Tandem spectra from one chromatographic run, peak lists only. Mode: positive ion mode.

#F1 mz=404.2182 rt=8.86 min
[140.025(7) / 170.096(7) / 182.153(5) / 199.179(5) / 206.072(23) / 265.226(9) / 321.172(100) / 370.193(8) / 386.144(6) / 387.218(51)]

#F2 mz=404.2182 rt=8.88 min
[140.071(3) / 170.011(4) / 182.102(7) / 199.150(7) / 206.099(5) / 265.242(7) / 319.133(3) / 321.170(61) / 321.906(4) / 345.884(5) / 357.974(4) / 368.312(3) / 386.182(13) / 387.169(100)]

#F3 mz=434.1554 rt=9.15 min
[215.060(6) / 216.136(13) / 222.990(7) / 224.064(7) / 244.942(12) / 246.056(6) / 279.062(12) / 280.099(32) / 321.000(27) / 321.952(29) / 322.921(5) / 336.178(7) / 377.045(36) / 378.065(100) / 380.373(6) / 388.151(7) / 389.146(45) / 398.279(13) / 416.124(9)]

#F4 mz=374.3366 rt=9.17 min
[91.052(3) / 136.043(5) / 151.046(4) / 156.196(7) / 210.050(5) / 211.221(4) / 214.086(8) / 228.078(10) / 230.135(5) / 237.214(4) / 254.196(8) / 255.160(21) / 259.049(20) / 273.152(9) / 275.110(4) / 282.230(15) / 287.277(24) / 290.176(9) / 291.151(10) / 293.151(19) / 295.089(12) / 296.129(8) / 302.340(9) / 310.304(6) / 311.146(4) / 315.201(4) / 316.274(4) / 317.155(12) / 328.189(5) / 329.287(31) / 330.255(16) / 342.182(9) / 346.161(14) / 356.180(28) / 357.109(100) / 358.014(18)]

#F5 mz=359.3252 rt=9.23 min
[186.229(5) / 278.226(9) / 285.281(5) / 296.222(51) / 300.228(3) / 313.202(6) / 314.221(100) / 314.827(8) / 327.208(4) / 341.109(11) / 342.327(11)]

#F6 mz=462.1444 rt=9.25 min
[119.085(5) / 128.953(17) / 149.045(3) / 233.083(4) / 341.017(5) / 350.061(8) / 359.027(8) / 380.198(3) / 405.121(25) / 406.125(100)]

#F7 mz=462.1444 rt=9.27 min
[292.206(3) / 377.104(4) / 387.272(4) / 399.231(9) / 402.178(5) / 405.223(28) / 406.092(100) / 407.136(7) / 416.226(4) / 417.358(18) / 418.445(5) / 427.438(7) / 430.368(9) / 434.288(3) / 443.423(8) / 444.488(59) / 445.150(58)]

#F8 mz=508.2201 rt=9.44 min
[195.036(5) / 251.176(5) / 253.184(3) / 319.297(3) / 427.313(4) / 445.334(13) / 448.197(4) / 450.292(9) / 461.353(5) / 462.354(13) / 463.195(100) / 464.208(7) / 464.925(3) / 472.550(3) / 476.414(3) / 478.173(4) / 490.392(30) / 491.382(10) / 499.457(44)]

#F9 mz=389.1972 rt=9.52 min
[175.015(5) / 176.018(3) / 177.019(3) / 233.083(3) / 277.072(5) / 331.129(4) / 332.133(27) / 333.135(100) / 389.198(26)]

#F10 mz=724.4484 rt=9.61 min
[302.882(9) / 338.257(32) / 409.102(12) / 437.535(11) / 458.940(9) / 495.390(10) / 518.270(9) / 525.411(9) / 539.433(21) / 565.743(12) / 594.062(11) / 595.291(9) / 625.485(31) / 626.561(57) / 629.440(11) / 639.054(35) / 643.286(13) / 647.387(13) / 651.151(10) / 661.547(28) / 665.415(17) / 666.493(33) / 672.943(8) / 679.336(26) / 680.276(23) / 681.275(12) / 688.169(18) / 689.377(16) / 692.351(17) / 693.311(12) / 698.242(11) / 706.335(100) / 707.275(36) / 708.208(9) / 715.047(11) / 715.723(11)]

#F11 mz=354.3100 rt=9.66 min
[102.961(100) / 175.044(76) / 266.907(5) / 337.220(44)]

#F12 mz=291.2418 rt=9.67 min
[123.009(9) / 133.019(4) / 137.103(3) / 149.168(7) / 153.050(8) / 159.049(10) / 163.107(4) / 164.925(6) / 167.076(3) / 175.185(8) / 189.209(5) / 195.112(3) / 199.186(3) / 206.007(15) / 208.113(18) / 214.134(4) / 217.092(24) / 221.245(11) / 228.101(3) / 231.135(3) / 235.154(31) / 243.195(3) / 245.278(4) / 255.167(9) / 259.167(9) / 263.043(20) / 273.205(94) / 274.220(100)]

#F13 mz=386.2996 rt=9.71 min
[185.131(13) / 199.126(6) / 323.335(5) / 330.185(4) / 341.232(100) / 342.178(3) / 343.081(3) / 350.272(5) / 368.256(29) / 369.345(9)]

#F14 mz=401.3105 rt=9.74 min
[181.183(8) / 197.094(4) / 199.062(6) / 201.184(5) / 211.038(4) / 213.207(3) / 233.080(16) / 239.279(4) / 245.045(6) / 248.106(3) / 253.268(6) / 256.129(3) / 257.197(7) / 259.284(4) / 271.293(4) / 275.229(6) / 291.169(4) / 299.168(6) / 300.125(19) / 301.112(38) / 327.343(8) / 338.250(9) / 341.236(17) / 343.233(5) / 354.276(4) / 355.253(14) / 356.269(17) / 357.410(3) / 365.321(23) / 366.337(5) / 369.150(8) / 373.275(4) / 383.237(100) / 384.202(8)]

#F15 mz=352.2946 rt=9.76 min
[125.036(7) / 151.120(4) / 152.060(10) / 165.028(7) / 179.083(10) / 180.082(7) / 194.157(16) / 195.055(4) / 210.078(28) / 220.010(23) / 222.149(6) / 239.962(8) / 252.177(9) / 253.190(13) / 255.833(4) / 264.107(11) / 266.176(6) / 270.211(18) / 275.041(16) / 277.259(7) / 282.114(17) / 292.306(9) / 294.122(33) / 296.259(16) / 305.983(27) / 307.264(47) / 308.219(9) / 310.076(7) / 314.357(5) / 316.281(41) / 317.282(6) / 326.155(9) / 331.930(8) / 334.219(100) / 335.288(37) / 336.347(4)]

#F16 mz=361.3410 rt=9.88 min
[203.169(5) / 261.042(18) / 269.163(13) / 298.251(4) / 315.340(3) / 316.230(100) / 329.251(4) / 343.360(15)]

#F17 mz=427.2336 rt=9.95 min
[111.036(4) / 128.953(16) / 269.146(100) / 287.124(28) / 408.810(4) / 409.411(9)]

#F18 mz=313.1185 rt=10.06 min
[174.952(19) / 183.213(7) / 205.154(5) / 227.086(10) / 231.136(6) / 239.021(7) / 241.232(8) / 257.035(100) / 277.307(3) / 294.350(5) / 295.302(29) / 296.210(24)]

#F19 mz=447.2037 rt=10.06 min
[165.031(10) / 241.061(3) / 297.124(8) / 353.187(53) / 391.142(27) / 447.204(100)]

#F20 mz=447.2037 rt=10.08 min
[289.101(3) / 353.125(59) / 391.096(100) / 429.295(7) / 430.292(11) / 431.078(6) / 447.200(32)]

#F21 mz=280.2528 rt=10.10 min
[165.148(5) / 179.183(3) / 243.153(3) / 244.169(4) / 245.181(42) / 262.269(11) / 263.189(100)]

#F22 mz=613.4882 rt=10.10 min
[124.937(6) / 142.947(4) / 300.216(25) / 318.227(100) / 334.221(4) / 336.236(8) / 509.206(9) / 527.210(18) / 577.454(8)]

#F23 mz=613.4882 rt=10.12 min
[318.162(4) / 355.054(3) / 356.033(6) / 357.044(12) / 357.973(10) / 527.211(7) / 577.423(73) / 595.461(100) / 596.215(6)]

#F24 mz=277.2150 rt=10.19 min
[100.045(3) / 135.090(5) / 137.110(8) / 149.141(16) / 162.102(5) / 163.152(12) / 165.081(12) / 179.165(6) / 182.056(5) / 194.228(3) / 195.152(5) / 200.191(4) / 205.154(3) / 221.143(10) / 231.150(9) / 242.187(40) / 259.183(20) / 260.178(100) / 261.206(5)]

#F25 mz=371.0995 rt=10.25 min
[129.023(3) / 259.139(11) / 299.173(27) / 315.113(15) / 353.277(13) / 355.053(100)]

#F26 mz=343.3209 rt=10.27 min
[101.133(5) / 109.111(6) / 124.937(3) / 182.183(4) / 199.085(11) / 225.130(5) / 227.210(3) / 234.853(4) / 243.000(98) / 255.012(3) / 259.189(3) / 271.269(9) / 282.949(5) / 287.146(13) / 297.052(4) / 298.241(16) / 299.113(8) / 307.209(4) / 325.226(100) / 326.148(20)]

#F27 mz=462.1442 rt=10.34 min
[318.361(5) / 364.384(3) / 380.224(8) / 399.191(5) / 416.341(3) / 417.297(8) / 426.403(4) / 429.470(7) / 430.467(3) / 443.542(8) / 444.223(82) / 445.077(100) / 445.957(4) / 453.230(4)]

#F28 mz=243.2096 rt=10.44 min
[105.110(4) / 109.139(5) / 119.135(6) / 121.048(14) / 123.093(8) / 131.053(21) / 133.007(16) / 135.038(18) / 145.060(41) / 147.115(28) / 149.052(11) / 159.038(72) / 161.130(61) / 163.182(10) / 173.014(100) / 175.129(18) / 185.133(3) / 187.063(97) / 201.084(35) / 215.050(47) / 225.155(8)]

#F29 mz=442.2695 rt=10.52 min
[165.926(14) / 178.083(9) / 200.110(9) / 215.034(9) / 220.117(10) / 236.093(19) / 247.172(9) / 251.008(9) / 270.136(21) / 280.158(8) / 284.206(24) / 288.280(21) / 337.168(9) / 341.211(16) / 342.229(10) / 342.945(8) / 344.267(8) / 349.342(11) / 354.308(11) / 355.383(32) / 356.985(20) / 368.327(18) / 379.286(63) / 382.151(32) / 383.064(25) / 384.258(14) / 396.296(42) / 397.284(90) / 398.086(25) / 406.364(26) / 407.356(10) / 414.280(9) / 422.091(18) / 424.281(100) / 425.343(83) / 433.284(11)]

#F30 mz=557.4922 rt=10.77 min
[279.164(4) / 280.210(3) / 311.244(7) / 318.116(5) / 385.256(31) / 386.153(6) / 494.312(4) / 499.376(9) / 505.384(4) / 521.355(6) / 522.426(25) / 523.475(25) / 538.696(4) / 539.445(66) / 540.408(100) / 541.198(12) / 545.884(3)]

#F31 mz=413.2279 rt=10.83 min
[115.054(17) / 157.069(5) / 221.177(4) / 227.134(8) / 255.268(21) / 259.242(6) / 269.269(19) / 273.187(9) / 276.243(4) / 279.132(31) / 284.148(8) / 287.126(11) / 288.317(21) / 291.210(6) / 295.114(6) / 299.180(13) / 300.203(5) / 301.105(13) / 307.238(5) / 312.297(4) / 313.263(25) / 321.244(11) / 328.041(7) / 339.317(7) / 350.147(7) / 352.367(4) / 353.345(11) / 367.148(8) / 368.369(26) / 369.285(8) / 371.692(9) / 381.149(5) / 384.299(4) / 385.364(12) / 395.304(100) / 409.979(4)]

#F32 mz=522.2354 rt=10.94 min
[211.136(3) / 449.114(100) / 459.246(7) / 464.529(3) / 466.103(8) / 477.367(4) / 487.275(4) / 503.407(8) / 504.484(32) / 505.305(63) / 513.494(5)]

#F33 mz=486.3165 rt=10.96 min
[115.055(29) / 128.984(7) / 182.992(9) / 195.065(6) / 249.177(6) / 299.241(25) / 315.131(7) / 318.208(7) / 323.401(8) / 345.137(11) / 354.237(16) / 371.411(8) / 372.330(31) / 374.144(7) / 375.937(6) / 389.269(11) / 400.229(11) / 401.106(22) / 402.152(7) / 407.199(7) / 413.117(82) / 414.230(9) / 422.493(8) / 423.265(34) / 426.423(10) / 428.501(6) / 431.062(25) / 433.183(13) / 441.310(46) / 442.131(12) / 443.303(6) / 445.267(13) / 450.363(7) / 468.432(100) / 469.344(30) / 477.353(12)]

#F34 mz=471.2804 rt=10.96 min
[115.075(43) / 121.032(33) / 133.086(49) / 138.090(46) / 206.071(62) / 233.084(100) / 237.995(23) / 347.963(24) / 449.222(26) / 453.231(51)]

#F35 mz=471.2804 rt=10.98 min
[147.060(7) / 194.972(4) / 205.036(6) / 233.120(12) / 244.019(5) / 260.276(4) / 264.987(3) / 275.168(10) / 280.101(4) / 283.113(5) / 289.094(37) / 297.049(4) / 323.217(4) / 326.267(4) / 330.994(7) / 335.965(7) / 341.205(11) / 355.271(3) / 357.245(20) / 359.996(4) / 374.024(5) / 375.317(4) / 386.073(7) / 388.319(6) / 395.275(6) / 408.242(9) / 409.342(3) / 413.038(12) / 415.223(8) / 426.286(4) / 429.956(6) / 435.236(52) / 436.485(3) / 453.275(100) / 454.283(44) / 462.562(12)]

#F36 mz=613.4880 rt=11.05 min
[150.959(3) / 158.812(4) / 260.217(4) / 261.218(4) / 278.243(5) / 300.216(32) / 318.226(100) / 331.094(4) / 334.221(6) / 336.237(11) / 337.932(3) / 341.214(4) / 358.066(7) / 441.272(4) / 454.404(4) / 509.205(7) / 527.211(43) / 577.456(59) / 585.535(4) / 595.466(15) / 609.333(4) / 611.693(6)]

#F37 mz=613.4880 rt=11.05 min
[318.260(26) / 356.162(9) / 357.140(8) / 358.141(8) / 527.287(16) / 577.478(83) / 595.496(100) / 596.271(5)]

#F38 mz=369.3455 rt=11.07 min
[149.045(8) / 206.181(3) / 225.247(3) / 227.046(15) / 279.205(3) / 299.065(4) / 313.118(8) / 327.077(100) / 328.082(14) / 369.347(15)]

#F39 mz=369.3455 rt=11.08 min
[135.121(7) / 147.015(6) / 148.065(3) / 203.152(5) / 207.186(3) / 226.154(16) / 227.084(29) / 233.223(5) / 238.802(4) / 253.200(7) / 257.224(4) / 259.158(5) / 278.196(15) / 280.245(7) / 280.966(16) / 283.090(17) / 286.987(12) / 296.304(7) / 297.168(11) / 299.188(5) / 306.191(4) / 309.094(18) / 311.088(7) / 313.133(100) / 314.040(5) / 323.116(6) / 324.214(48) / 325.228(3) / 327.046(81) / 333.195(17) / 334.288(4) / 339.025(4) / 341.090(4) / 351.284(78) / 352.130(16) / 360.301(5)]

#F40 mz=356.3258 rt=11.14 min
[140.904(6) / 173.841(6) / 180.169(6) / 183.820(7) / 207.103(5) / 209.111(7) / 210.874(8) / 229.088(6) / 231.973(6) / 261.977(5) / 267.996(16) / 268.995(12) / 270.972(7) / 285.008(46) / 286.009(100) / 287.005(42) / 325.955(6) / 342.763(6)]

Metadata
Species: Mus musculus
Acquired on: LTQ Orbitrap Velos
Preparation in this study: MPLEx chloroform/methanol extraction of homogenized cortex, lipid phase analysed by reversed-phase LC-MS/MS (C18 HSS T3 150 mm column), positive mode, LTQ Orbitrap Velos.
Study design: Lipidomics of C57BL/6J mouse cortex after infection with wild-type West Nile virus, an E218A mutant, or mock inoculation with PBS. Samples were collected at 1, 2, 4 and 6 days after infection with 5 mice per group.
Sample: material: brain cortex; method: LC-MS/MS lipidomics, positive mode, C18 150 mm; extract: MPLEx chloroform/methanol, lipid phase; strain: C57BL/6J; time: 2 days; treatment: mock (PBS)
Data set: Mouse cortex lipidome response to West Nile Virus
